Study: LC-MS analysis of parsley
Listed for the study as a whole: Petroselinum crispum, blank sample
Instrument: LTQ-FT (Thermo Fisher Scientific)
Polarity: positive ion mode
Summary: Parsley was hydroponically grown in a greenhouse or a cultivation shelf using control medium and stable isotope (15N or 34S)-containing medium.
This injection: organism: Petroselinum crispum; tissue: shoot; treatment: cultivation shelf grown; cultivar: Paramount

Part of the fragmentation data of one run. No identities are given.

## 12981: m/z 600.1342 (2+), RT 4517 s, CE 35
strong (>30%): 457.3373
medium (5-30%): 458.2576
weak (<5%): 477.2316

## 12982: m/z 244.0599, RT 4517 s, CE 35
strong (>30%): 188.0032 202.0350 216.1353 226.0829 229.1815
medium (5-30%): 159.0658 159.9263 166.1396 186.0554 188.8999 214.9928 225.1110 227.9650 230.0430 233.8851 234.9234 240.8274 242.2958

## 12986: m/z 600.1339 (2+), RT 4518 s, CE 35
strong (>30%): 457.3517
medium (5-30%): 458.2989
weak (<5%): 477.0982

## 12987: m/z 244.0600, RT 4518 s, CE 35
strong (>30%): 188.0614 215.8469 226.0406
medium (5-30%): 160.0240 177.0870 186.9245 196.7860 198.0836 201.0726 213.9205 226.9970 228.0191
weak (<5%): 144.9928 161.0909 175.0479 189.0975 202.2103

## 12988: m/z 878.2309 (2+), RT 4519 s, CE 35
strong (>30%): 592.2564
medium (5-30%): 449.2943 860.3836
weak (<5%): 565.5836 763.2600 776.0562 779.2944 841.9071 857.9133 859.6686

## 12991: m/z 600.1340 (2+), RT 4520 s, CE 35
strong (>30%): 457.3503
medium (5-30%): 458.2972
weak (<5%): 477.3314

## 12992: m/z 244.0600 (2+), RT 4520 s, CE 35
strong (>30%): 188.0743 214.0882 216.0133 226.0564
medium (5-30%): 131.1450 146.0704 153.0552 159.9111 170.8620 172.1033 187.3736 200.6456 202.8958 206.9617 215.0067 217.1192 229.2010 234.9309

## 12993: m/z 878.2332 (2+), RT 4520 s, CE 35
strong (>30%): 592.1711 592.7896
medium (5-30%): 449.1628
weak (<5%): 329.8328 550.0240

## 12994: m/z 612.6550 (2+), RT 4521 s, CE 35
strong (>30%): 299.7814 302.3099 325.9755 352.1696 468.7252 539.4312 566.8256 584.4114 594.4499
medium (5-30%): 325.3221 409.7723 426.4544 448.0128 527.1453 587.2303 592.8503 602.5789 859.1713

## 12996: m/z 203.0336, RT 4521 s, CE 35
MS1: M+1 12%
strong (>30%): 146.9790 159.0526
medium (5-30%): 131.0466 175.0688
weak (<5%): 103.0933

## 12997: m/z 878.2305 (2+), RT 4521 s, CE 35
strong (>30%): 592.2298
medium (5-30%): 449.1600 456.6313 569.0840 574.2149 592.9742 659.8138 846.5456 859.3798 860.3062
weak (<5%): 565.4863 591.3090 603.4933 620.5724 715.5845 743.2658 817.7672 849.6652

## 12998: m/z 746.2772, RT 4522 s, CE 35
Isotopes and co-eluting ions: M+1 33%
strong (>30%): 354.9710 404.0382 519.3060 709.3612 727.3972 728.5703
medium (5-30%): 459.1541 459.9365 485.2018 520.4337 598.3432 599.3466 602.3400 611.7829 668.5412 702.5925 718.4401 730.5287

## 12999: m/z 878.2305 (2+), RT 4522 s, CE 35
strong (>30%): 592.3041
medium (5-30%): 449.3355 860.6533
weak (<5%): 399.7296 407.3457 550.0997 611.2917

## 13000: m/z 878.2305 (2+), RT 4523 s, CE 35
strong (>30%): 592.4233
medium (5-30%): 449.4481 593.3495 860.7550
weak (<5%): 407.3958 736.3267 861.5137

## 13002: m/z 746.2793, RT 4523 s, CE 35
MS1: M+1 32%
strong (>30%): 464.0938 469.2487 574.6307 701.4467 728.1306 731.5694 734.8670
medium (5-30%): 249.2499 293.1175 419.3630 484.0396 519.5198 593.3115 599.6149 615.4761 633.5797 671.4983 702.3977

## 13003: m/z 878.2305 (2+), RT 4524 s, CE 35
strong (>30%): 592.1770
medium (5-30%): 449.3428 592.7921 803.2758 860.4207
weak (<5%): 270.8213 315.5112 339.5164 345.2348 506.0799 531.4283 574.1324 583.2576 694.7297 781.2315 824.4896 840.4084 861.6006

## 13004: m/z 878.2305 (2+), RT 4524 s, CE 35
strong (>30%): 591.6524 592.2657 715.8849 734.6285 860.0268 860.8343
medium (5-30%): 301.1989 373.6266 449.3624 645.4276 692.7332 725.0958 763.4733 803.1081 824.3129 831.4343 845.4222 859.1323

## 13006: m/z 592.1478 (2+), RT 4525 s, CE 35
strong (>30%): 449.3925
medium (5-30%): 450.3110 458.3395 459.7870 469.5594

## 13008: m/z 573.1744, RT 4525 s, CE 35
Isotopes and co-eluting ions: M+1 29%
strong (>30%): 287.1089
medium (5-30%): 203.0783 371.2587 489.2137 555.2668
weak (<5%): 202.0195 269.2384

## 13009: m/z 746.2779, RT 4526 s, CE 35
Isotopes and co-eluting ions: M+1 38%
strong (>30%): 422.1953 441.4684 527.6219 570.7557 581.7110 594.4340 602.4056 662.3051 701.4138 713.5834 718.6705 727.6432 728.5946
medium (5-30%): 231.2137 429.4787 437.4076 499.9075 519.4820

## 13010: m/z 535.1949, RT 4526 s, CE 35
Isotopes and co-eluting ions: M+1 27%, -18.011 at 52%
strong (>30%): 476.0811 489.1263 491.1900 520.2527
medium (5-30%): 287.3197 341.0009 343.0832 391.4706 405.0638 450.1330 451.2799 465.2137 474.1441 477.2365 490.2388 492.1259 516.2352 517.3170

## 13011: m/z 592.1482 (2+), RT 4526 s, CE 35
strong (>30%): 449.3995
medium (5-30%): 450.3762 457.8685 458.8228
weak (<5%): 460.1297 469.7959

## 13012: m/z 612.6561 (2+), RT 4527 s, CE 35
strong (>30%): 468.6802 469.4667 566.4366 594.3812 595.5069
medium (5-30%): 287.2827 294.2952 366.0405 369.3137 415.9644 482.3653 553.4361 568.7402 576.5064 590.0296 593.6696 649.9783 651.3771

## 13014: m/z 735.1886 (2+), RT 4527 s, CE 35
strong (>30%): 425.3251 441.1850 448.9553 453.2756 507.3923 523.2999 533.3869 535.4869 551.5916 592.2221 593.4062 651.2940 691.4053 716.3618 717.3810
medium (5-30%): 444.4681 455.4321 890.5656

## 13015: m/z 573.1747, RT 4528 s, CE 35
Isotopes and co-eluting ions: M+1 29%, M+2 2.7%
strong (>30%): 287.1152
medium (5-30%): 203.0247 371.1625 489.2499 555.2783
weak (<5%): 269.2078 429.4014

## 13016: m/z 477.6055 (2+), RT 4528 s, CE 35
strong (>30%): 456.7864
medium (5-30%): 334.3752 335.2587 459.2852 669.0102
weak (<5%): 274.9120 286.0104 287.1044 333.3502 336.3223 460.3584 465.0842 465.9027 466.9220 468.0469

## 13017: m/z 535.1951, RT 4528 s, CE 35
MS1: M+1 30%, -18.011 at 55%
strong (>30%): 373.1508 476.2166 489.0784 491.1528 520.2700
medium (5-30%): 287.0994 323.1222 341.1539 342.8848 392.3360 451.1385 474.2302 475.3325 477.0560 490.2408 492.2234 516.3787 517.2570

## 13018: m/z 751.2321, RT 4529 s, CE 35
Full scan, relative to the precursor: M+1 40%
strong (>30%): 557.2178 707.3691
medium (5-30%): 395.1372

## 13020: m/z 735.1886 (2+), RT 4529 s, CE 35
strong (>30%): 379.2590 425.3984 453.1257 469.4150 507.3055 523.3750 537.1368 541.2948 547.4242 548.5872 551.3542 592.0930 597.6484 606.3366 620.2509 637.5416 691.7287 717.5585

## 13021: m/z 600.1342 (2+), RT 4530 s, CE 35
strong (>30%): 457.0811
medium (5-30%): 457.7599
weak (<5%): 477.0833

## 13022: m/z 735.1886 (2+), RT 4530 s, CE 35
strong (>30%): 592.2458

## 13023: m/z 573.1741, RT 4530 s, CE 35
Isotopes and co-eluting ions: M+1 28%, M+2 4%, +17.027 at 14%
strong (>30%): 287.0933
medium (5-30%): 202.9980 371.2241 429.4408 489.1479 555.2355
weak (<5%): 269.1794 457.4081

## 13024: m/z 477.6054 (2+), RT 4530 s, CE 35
strong (>30%): 334.9723 457.1095
medium (5-30%): 287.1916 334.0758 459.2672 460.3256 468.9807
weak (<5%): 326.2608 332.9580 336.4525 367.3735 383.3877 416.5117 426.3049 463.0308 468.0697 668.3430 669.0821

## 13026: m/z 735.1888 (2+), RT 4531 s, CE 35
strong (>30%): 379.2274 425.1183 440.2885 441.4768 453.4877 523.3703 537.5975 541.2737 551.4916 572.9103 573.6038 591.6357 679.3528 691.3411 702.4460 716.4552 717.5511
medium (5-30%): 535.1202

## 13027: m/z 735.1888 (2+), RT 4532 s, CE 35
strong (>30%): 592.1777
weak (<5%): 541.2576 691.4562 717.2845

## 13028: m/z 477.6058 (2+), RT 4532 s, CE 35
strong (>30%): 457.0560
medium (5-30%): 287.2000 334.4427 335.3266 459.2358
weak (<5%): 326.2427 333.5764 336.3879 426.2909 441.4837 460.2361 463.0631 465.8665 466.9723 468.2049

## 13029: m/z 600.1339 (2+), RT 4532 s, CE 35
strong (>30%): 457.2063
medium (5-30%): 456.5284
weak (<5%): 477.0890 507.5460

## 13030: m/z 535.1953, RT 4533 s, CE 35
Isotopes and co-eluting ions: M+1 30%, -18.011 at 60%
strong (>30%): 163.0419 373.1008 476.1871 489.0244 491.2237 517.2266
medium (5-30%): 177.0179 179.0027 285.1533 287.0416 341.1821 385.3538 451.1620 497.0255 502.1273 516.4323 520.3414 526.3168

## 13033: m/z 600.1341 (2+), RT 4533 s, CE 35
strong (>30%): 457.0944
medium (5-30%): 457.7950
weak (<5%): 477.1877 507.4355

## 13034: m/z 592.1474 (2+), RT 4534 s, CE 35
strong (>30%): 449.3365
medium (5-30%): 457.8528 458.4844 469.4016
weak (<5%): 287.1730 459.3202 460.6465

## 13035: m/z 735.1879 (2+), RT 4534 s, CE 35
strong (>30%): 592.1349
medium (5-30%): 717.4326
weak (<5%): 691.3445

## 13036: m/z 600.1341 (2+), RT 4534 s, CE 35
strong (>30%): 457.2864
weak (<5%): 477.3681

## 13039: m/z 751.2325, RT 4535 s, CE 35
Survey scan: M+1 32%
strong (>30%): 557.2209
medium (5-30%): 395.1183 707.4919

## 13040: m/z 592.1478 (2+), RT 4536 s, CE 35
strong (>30%): 449.3250
medium (5-30%): 457.9645 458.8050 459.7107 469.4790
weak (<5%): 287.0955

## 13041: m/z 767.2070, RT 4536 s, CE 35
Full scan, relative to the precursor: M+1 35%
strong (>30%): 573.1638
medium (5-30%): 411.1436 723.3084
weak (<5%): 291.0028 749.4733

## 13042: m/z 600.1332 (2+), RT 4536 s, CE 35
strong (>30%): 457.2903
weak (<5%): 476.9580

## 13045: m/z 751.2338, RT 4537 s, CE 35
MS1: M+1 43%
strong (>30%): 557.2197 707.3872
medium (5-30%): 395.1995
weak (<5%): 733.3740

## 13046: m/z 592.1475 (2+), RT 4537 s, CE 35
strong (>30%): 449.2459
medium (5-30%): 457.9877 458.9669
weak (<5%): 287.1913 460.1871 469.2955

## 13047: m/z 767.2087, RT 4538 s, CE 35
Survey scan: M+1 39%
strong (>30%): 573.0931
medium (5-30%): 411.2317 723.4370 748.3791 749.4530
weak (<5%): 578.4294 722.7899 735.0280 750.0664

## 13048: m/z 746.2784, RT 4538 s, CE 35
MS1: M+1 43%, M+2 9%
strong (>30%): 437.2316 523.4092 551.3392 703.1693 729.0407 729.7525
medium (5-30%): 397.3938 425.4694 431.8612 507.4582 554.6301 561.2086 594.6386 615.5916 635.3753 701.6023 710.3492 737.9767

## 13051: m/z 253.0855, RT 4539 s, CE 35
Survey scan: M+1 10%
strong (>30%): 150.9366
medium (5-30%): 129.0967 179.0317 197.1551 211.0780 225.1583 235.2212 237.9886
weak (<5%): 102.9539 123.0773 169.0052 182.9490 188.7822 193.2097 207.1666 208.2248 209.1339 216.9823

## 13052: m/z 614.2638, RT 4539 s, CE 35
strong (>30%): 287.2123 470.1503 470.9272 569.8193 583.5280 595.5378 596.3464
medium (5-30%): 326.3620 331.0119 384.4078 413.3568 467.0912 471.7963 485.3517 532.4122 543.4402 584.3101 591.3702

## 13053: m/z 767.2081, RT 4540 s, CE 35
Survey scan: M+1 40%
strong (>30%): 573.2021
medium (5-30%): 411.2043 723.2977 748.5767 749.5602
weak (<5%): 678.5760 692.6708 738.4824

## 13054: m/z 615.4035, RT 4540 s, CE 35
strong (>30%): 523.4489 597.5395
medium (5-30%): 221.1526 287.1877 389.4731 411.3675 457.3453 472.2005 505.4094 509.4026 541.5210 557.3238 579.4677 596.9322
weak (<5%): 289.1938 323.2797 387.3873 427.3994

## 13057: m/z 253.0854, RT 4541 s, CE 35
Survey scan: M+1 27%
strong (>30%): 151.0123 253.0850
medium (5-30%): 128.9368 152.1235 166.9235 196.9507 225.0888 232.2748 235.2542 238.0969 239.2421
weak (<5%): 119.1407 169.1319 185.0517 209.1294 211.1658 217.1174 243.1221

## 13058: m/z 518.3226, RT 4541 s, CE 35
strong (>30%): 184.0341 500.4504

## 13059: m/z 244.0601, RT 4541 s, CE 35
strong (>30%): 216.0666 226.0636
medium (5-30%): 105.0389 145.1319 149.0397 157.1504 159.0191 173.1113 183.2275 184.1324 185.0105 198.0660 199.1017 203.1173 211.0695 227.0569 229.0817 231.7517

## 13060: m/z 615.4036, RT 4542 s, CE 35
strong (>30%): 523.4556 597.4766
medium (5-30%): 221.1960 287.3078 363.3575 389.4022 411.4871 472.0547 505.4102 509.4413 541.5965 557.3309 579.4992
weak (<5%): 337.2029 387.3513 417.4246 429.4146 569.3746

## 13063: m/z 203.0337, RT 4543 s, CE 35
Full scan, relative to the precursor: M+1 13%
strong (>30%): 147.0551 158.9567
medium (5-30%): 130.9713 175.0243
weak (<5%): 118.9930

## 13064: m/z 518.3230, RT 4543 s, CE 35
strong (>30%): 184.0824 500.4046

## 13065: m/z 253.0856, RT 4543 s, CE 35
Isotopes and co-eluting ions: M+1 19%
strong (>30%): 151.0478
medium (5-30%): 102.9404 129.0258 152.0211 167.1117 196.9895 216.9347 225.0992 235.1463 238.2492
weak (<5%): 105.1016 111.1114 122.8850 165.1896 178.9112 210.0671 251.2220

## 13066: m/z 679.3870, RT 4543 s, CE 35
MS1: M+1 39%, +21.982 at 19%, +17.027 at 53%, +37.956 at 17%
strong (>30%): 385.2884 505.9669 535.4632 661.4633
medium (5-30%): 239.0000 367.1389 413.3605 415.4744 493.1967 506.7002 507.5207 517.3939 518.0576 536.2501 561.5366 633.7788 634.8779 660.4422

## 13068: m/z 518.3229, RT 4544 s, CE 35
strong (>30%): 184.0403 500.3987

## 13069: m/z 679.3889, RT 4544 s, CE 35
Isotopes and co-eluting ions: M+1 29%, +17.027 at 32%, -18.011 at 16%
strong (>30%): 385.1933 414.3403 506.4262 535.4036 661.4883
medium (5-30%): 349.4237 369.0768 406.8574 415.3323 467.2946 507.2454 517.5599 519.4712 536.2156 620.1583 647.3306 660.8433 662.8053

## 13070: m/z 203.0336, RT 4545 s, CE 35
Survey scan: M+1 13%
strong (>30%): 147.0437 158.9542
medium (5-30%): 131.0255 174.9834

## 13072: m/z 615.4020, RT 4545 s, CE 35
strong (>30%): 523.4084 597.4962
medium (5-30%): 221.2215 389.3668 411.2075 429.3704 505.5002 509.4606 557.6277 561.3752 579.4790
weak (<5%): 249.2377 275.2706 363.2744 369.3012 472.0804 541.5825 596.5862

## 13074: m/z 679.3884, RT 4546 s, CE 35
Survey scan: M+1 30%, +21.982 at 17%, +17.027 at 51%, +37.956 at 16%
strong (>30%): 349.0961 385.2672 506.4232 535.4061 605.1019 661.4692
medium (5-30%): 367.3127 413.3223 414.2742 505.2537 579.6091 593.6788 617.3145 643.5660 660.6108 662.3505 666.5699 670.1750

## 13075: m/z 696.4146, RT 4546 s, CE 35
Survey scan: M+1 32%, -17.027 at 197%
strong (>30%): 665.6392 678.3209 679.2935
medium (5-30%): 337.9355 365.8000 385.1478 403.3793 426.1955 536.5083 597.7809 609.4537 610.5480 635.2792 639.3862 652.0044 660.7259 664.5178 667.1736

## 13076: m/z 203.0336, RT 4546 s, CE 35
strong (>30%): 147.0156 159.0163 174.9984
medium (5-30%): 131.0099

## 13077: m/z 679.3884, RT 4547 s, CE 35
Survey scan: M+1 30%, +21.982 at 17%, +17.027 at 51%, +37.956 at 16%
strong (>30%): 385.1808 536.4108 555.9363 662.2948
medium (5-30%): 269.1772 318.0735 431.4991 449.1125 463.1346 469.3427 491.4731 526.5656 535.2480 618.3354 625.1900 635.3330 652.8624 661.3716

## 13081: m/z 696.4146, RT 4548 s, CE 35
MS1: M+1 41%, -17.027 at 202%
strong (>30%): 677.4453 678.2592 678.9274
medium (5-30%): 227.2480 309.7399 352.3329 355.3547 510.5228 516.4242 518.5358 552.3417 608.5436 636.7473 650.2881 659.6907 660.3522 665.6943 674.2595

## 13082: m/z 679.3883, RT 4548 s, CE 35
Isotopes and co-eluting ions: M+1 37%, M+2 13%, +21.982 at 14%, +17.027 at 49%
strong (>30%): 535.7708 643.7834 661.6042 662.4890
medium (5-30%): 369.2641 462.5241 492.0657 499.5417 517.6961 536.4922 537.3513 550.6841 566.3852 589.9656 608.9919 620.3246 642.5678 670.7362

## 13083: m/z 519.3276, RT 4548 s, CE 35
strong (>30%): 184.0197 500.4028 501.4724
medium (5-30%): 185.1102
weak (<5%): 271.0617 421.3740

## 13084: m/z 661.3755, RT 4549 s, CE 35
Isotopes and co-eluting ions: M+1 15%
strong (>30%): 337.3968 371.2982 445.3787 463.3588 481.4584 499.3766
medium (5-30%): 281.1935 305.2377 347.3484 353.3073 379.4021 389.3083 407.2034 421.2743 427.5138 607.3614 642.4349 643.3371
